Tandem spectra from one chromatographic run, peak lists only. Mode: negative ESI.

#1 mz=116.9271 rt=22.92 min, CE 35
```text
116.9271 [100]
99.9243 [16]
73.0280 [6]
60.9917 [4]
72.9681 [2]
100.9244 [1]
99.0074 [1]
74.0232 [1]
72.0077 [1]
```

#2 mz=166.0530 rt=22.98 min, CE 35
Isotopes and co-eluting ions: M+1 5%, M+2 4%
```text
166.0530 [100]
79.9559 [32]
80.9637 [3]
68.9943 [2]
```

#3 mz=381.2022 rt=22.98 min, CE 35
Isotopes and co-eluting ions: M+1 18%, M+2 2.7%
```text
237.1237 [100]
87.0437 [16]
193.1332 [5]
```

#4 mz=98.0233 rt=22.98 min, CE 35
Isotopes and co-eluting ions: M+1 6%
```text
98.0233 [100]
70.0284 [4]
68.9943 [4]
60.9917 [2]
75.9772 [1]
```

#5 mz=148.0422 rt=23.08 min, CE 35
```text
78.9579 [100]
106.7752 [77]
61.2273 [76]
86.3628 [72]
```

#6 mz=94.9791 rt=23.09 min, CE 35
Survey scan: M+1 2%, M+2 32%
```text
94.9791 [100]
76.9686 [62]
```

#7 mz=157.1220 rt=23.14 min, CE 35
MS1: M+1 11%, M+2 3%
```text
157.1221 [100]
113.0595 [22]
90.9697 [7]
130.0400 [4]
113.0949 [3]
97.0644 [3]
126.1131 [2]
52.0830 [2]
```

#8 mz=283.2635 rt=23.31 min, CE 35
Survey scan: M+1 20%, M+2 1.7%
```text
283.2636 [100]
283.1980 [1]
```

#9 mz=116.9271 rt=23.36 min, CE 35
```text
116.9270 [100]
60.9917 [21]
73.0281 [21]
99.9243 [18]
72.9683 [6]
74.0232 [3]
99.0071 [2]
72.0076 [2]
100.9245 [1]
```

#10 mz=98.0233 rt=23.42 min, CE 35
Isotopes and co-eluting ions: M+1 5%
```text
98.0233 [100]
70.0284 [4]
68.9943 [4]
59.0123 [1]
60.9916 [1]
92.0578 [1]
```

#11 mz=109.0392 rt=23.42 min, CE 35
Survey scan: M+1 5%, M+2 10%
```text
78.9577 [100]
65.3719 [52]
96.3513 [51]
91.0225 [49]
61.1538 [46]
50.6843 [45]
```

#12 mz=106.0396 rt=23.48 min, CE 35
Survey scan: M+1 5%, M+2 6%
```text
106.0396 [100]
65.0131 [15]
64.0180 [5]
67.0948 [5]
55.0458 [5]
66.0167 [5]
```

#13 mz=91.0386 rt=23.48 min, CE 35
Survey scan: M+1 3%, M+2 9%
```text
59.0124 [100]
72.9916 [31]
89.0229 [22]
74.9894 [17]
71.0124 [17]
58.0046 [16]
91.0385 [14]
75.9608 [8]
```

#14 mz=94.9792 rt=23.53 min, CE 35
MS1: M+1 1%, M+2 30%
```text
94.9792 [100]
76.9686 [61]
```

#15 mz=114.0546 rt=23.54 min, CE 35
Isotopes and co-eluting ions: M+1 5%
```text
114.0547 [100]
71.0124 [19]
71.0488 [3]
68.9942 [3]
59.0125 [2]
97.9298 [2]
82.9143 [1]
70.9613 [1]
```

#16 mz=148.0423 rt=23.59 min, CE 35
```text
60.9071 [100]
70.6013 [93]
76.7750 [93]
52.8499 [90]
60.7206 [86]
63.8762 [85]
```

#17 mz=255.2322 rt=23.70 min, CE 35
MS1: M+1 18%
```text
255.2322 [100]
166.0531 [1]
```

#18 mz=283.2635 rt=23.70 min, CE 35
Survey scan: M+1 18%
```text
283.2636 [100]
283.1992 [1]
283.3292 [1]
283.1499 [1]
```

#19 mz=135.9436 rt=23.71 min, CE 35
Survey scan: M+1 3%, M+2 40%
```text
109.9406 [100]
135.9436 [79]
80.9638 [22]
92.0494 [12]
108.0551 [4]
```

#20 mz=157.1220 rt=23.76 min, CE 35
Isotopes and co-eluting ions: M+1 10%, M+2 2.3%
```text
157.1220 [100]
113.0594 [33]
129.0545 [5]
95.0490 [3]
98.9845 [3]
97.0648 [2]
57.9981 [2]
```

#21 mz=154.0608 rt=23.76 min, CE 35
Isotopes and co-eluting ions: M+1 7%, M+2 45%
```text
154.0608 [100]
137.0342 [38]
93.0443 [37]
110.0709 [15]
136.9899 [9]
80.9638 [8]
110.0594 [6]
108.0550 [6]
81.0441 [5]
72.0077 [5]
136.0505 [4]
82.0282 [3]
```

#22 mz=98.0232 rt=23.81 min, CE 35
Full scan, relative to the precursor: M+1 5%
```text
98.0232 [100]
70.0284 [5]
68.9942 [4]
60.9916 [2]
59.9908 [1]
```

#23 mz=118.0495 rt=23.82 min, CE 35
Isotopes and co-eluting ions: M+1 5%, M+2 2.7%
```text
74.0233 [100]
72.0077 [85]
118.0494 [48]
94.9915 [8]
78.9575 [8]
100.9246 [6]
73.0280 [6]
72.0439 [5]
```

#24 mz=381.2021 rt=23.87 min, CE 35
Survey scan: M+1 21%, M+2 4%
```text
237.1237 [100]
87.0437 [16]
193.1334 [5]
```

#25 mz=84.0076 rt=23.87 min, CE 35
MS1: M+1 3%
```text
50.4910 [100]
60.2602 [92]
```

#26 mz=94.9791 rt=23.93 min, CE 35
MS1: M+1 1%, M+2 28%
```text
94.9791 [100]
76.9686 [60]
```

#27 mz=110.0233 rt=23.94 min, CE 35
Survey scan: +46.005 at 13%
```text
78.9575 [100]
107.3402 [96]
88.1640 [78]
75.6166 [75]
55.5182 [74]
59.5145 [73]
```

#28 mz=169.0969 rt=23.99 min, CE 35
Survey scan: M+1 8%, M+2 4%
```text
169.0969 [100]
71.0123 [6]
66.0334 [3]
126.0547 [2]
81.9516 [2]
140.0699 [2]
68.0125 [1]
118.0555 [1]
167.0718 [1]
116.0332 [1]
```

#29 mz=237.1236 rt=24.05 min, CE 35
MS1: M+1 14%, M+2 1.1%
```text
166.0530 [100]
237.1237 [61]
193.1336 [9]
```

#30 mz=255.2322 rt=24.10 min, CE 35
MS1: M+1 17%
```text
255.2321 [100]
168.0493 [1]
```

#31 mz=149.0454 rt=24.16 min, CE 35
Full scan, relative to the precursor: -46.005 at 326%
```text
149.0457 [100]
114.9907 [30]
141.4091 [29]
116.3014 [25]
125.6773 [25]
59.4946 [25]
77.7972 [24]
58.3899 [24]
91.7994 [24]
54.2841 [24]
71.2657 [23]
70.5080 [22]
60.4892 [22]
51.7328 [21]
53.7255 [21]
```

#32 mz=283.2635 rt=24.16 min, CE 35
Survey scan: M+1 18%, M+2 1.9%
```text
283.2635 [100]
283.3281 [1]
283.2125 [1]
283.1196 [1]
283.3185 [1]
```

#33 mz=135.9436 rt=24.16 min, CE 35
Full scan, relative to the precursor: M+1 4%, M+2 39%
```text
109.9406 [100]
135.9436 [74]
80.9637 [21]
92.0490 [17]
93.0330 [5]
108.0553 [4]
```

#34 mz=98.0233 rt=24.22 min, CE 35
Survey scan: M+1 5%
```text
98.0232 [100]
68.9942 [5]
70.0284 [5]
61.9421 [1]
59.0122 [1]
```

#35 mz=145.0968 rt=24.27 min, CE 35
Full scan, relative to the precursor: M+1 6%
```text
145.0968 [100]
102.0546 [35]
128.0337 [20]
101.0707 [8]
56.9945 [7]
87.0074 [6]
83.0488 [5]
74.9628 [4]
74.0233 [3]
101.0594 [3]
59.0124 [3]
127.0506 [2]
108.9894 [2]
118.8961 [2]
71.0484 [2]
```

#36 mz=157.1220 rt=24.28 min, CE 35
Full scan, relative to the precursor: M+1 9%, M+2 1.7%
```text
157.1221 [100]
113.0594 [34]
129.0544 [5]
95.0489 [5]
114.0625 [4]
94.1139 [2]
84.8785 [2]
59.0125 [2]
```

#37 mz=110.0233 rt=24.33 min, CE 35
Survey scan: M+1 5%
```text
78.9578 [100]
71.7745 [33]
78.6051 [31]
56.1666 [28]
```

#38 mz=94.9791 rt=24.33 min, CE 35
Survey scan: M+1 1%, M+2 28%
```text
94.9791 [100]
76.9685 [62]
```

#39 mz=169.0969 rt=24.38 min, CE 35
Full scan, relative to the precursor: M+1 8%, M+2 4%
```text
169.0968 [100]
71.0123 [7]
68.0126 [2]
140.0708 [2]
81.9516 [1]
87.8785 [1]
```

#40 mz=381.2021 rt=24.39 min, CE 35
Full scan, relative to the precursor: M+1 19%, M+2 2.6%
```text
237.1237 [100]
87.0438 [15]
193.1332 [5]
```

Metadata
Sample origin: Saccharomyces cerevisiae
Mass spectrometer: Thermo Q Exactive Orbitrap
Genotype: wild type
Material: yeast cells
Extract: 80% methanol
Medium: yeast Synthetic Complete Medium
Dataset: A pathogenic role for histone H3 copper reductase activity in a yeast model of Friedreich’s Ataxia
